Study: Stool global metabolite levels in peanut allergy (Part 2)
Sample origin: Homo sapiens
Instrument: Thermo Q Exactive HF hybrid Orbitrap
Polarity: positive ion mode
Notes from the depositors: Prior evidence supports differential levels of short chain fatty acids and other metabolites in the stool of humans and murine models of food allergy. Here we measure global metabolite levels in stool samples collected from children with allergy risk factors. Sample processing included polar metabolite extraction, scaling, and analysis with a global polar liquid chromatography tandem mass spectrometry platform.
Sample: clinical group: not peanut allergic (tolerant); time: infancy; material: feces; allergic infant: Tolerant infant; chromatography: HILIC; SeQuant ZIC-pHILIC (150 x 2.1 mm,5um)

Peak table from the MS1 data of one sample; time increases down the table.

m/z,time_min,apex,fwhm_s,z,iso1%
180.066,6.29,1.1e5,19,-,-
467.190,6.29,1.0e5,17,-,-
282.144,6.29,1.0e5,19,-,-
224.113,6.29,9.7e4,11,-,-
203.111,6.29,9.7e4,8,-,-
266.159,6.31,4.2e5,46,-,-
457.239,6.31,2.7e5,43,1,39
461.208,6.31,1.9e5,14,-,-
261.163,6.31,1.3e5,29,-,-
125.071,6.31,1.1e5,29,-,-
254.100,6.31,1.1e5,19,-,-
198.087,6.31,1.0e5,8,-,-
197.104,6.31,9.8e4,31,-,-
189.096,6.31,9.7e4,23,-,-
265.651,6.33,5.4e5,33,-,-
265.653,6.33,5.2e5,18,-,-
220.061,6.33,3.2e5,8,-,-
407.227,6.33,2.4e5,32,-,-
146.118,6.33,1.4e5,8,-,-
155.082,6.33,1.4e5,14,-,-
176.071,6.36,5.9e5,17,-,-
231.134,6.36,3.8e5,14,-,-
132.066,6.36,2.6e5,6,-,-
231.113,6.36,2.3e5,31,-,-
182.082,6.36,2.3e5,36,-,-
167.046,6.36,1.6e5,8,-,-
214.091,6.36,1.3e5,11,-,-
266.148,6.36,1.1e5,26,-,-
137.059,6.36,1.1e5,15,-,-
190.071,6.36,1.0e5,17,-,-
204.123,6.38,3.8e5,25,-,-
225.124,6.38,2.8e5,26,-,-
218.102,6.38,1.8e5,49,-,-
172.061,6.38,1.8e5,22,-,-
194.140,6.38,1.3e5,8,-,-
143.071,6.38,1.2e5,11,-,-
249.144,6.38,1.2e5,10,-,-
266.123,6.38,1.2e5,16,-,-
198.077,6.38,1.1e5,9,-,-
264.135,6.38,9.9e4,23,-,-
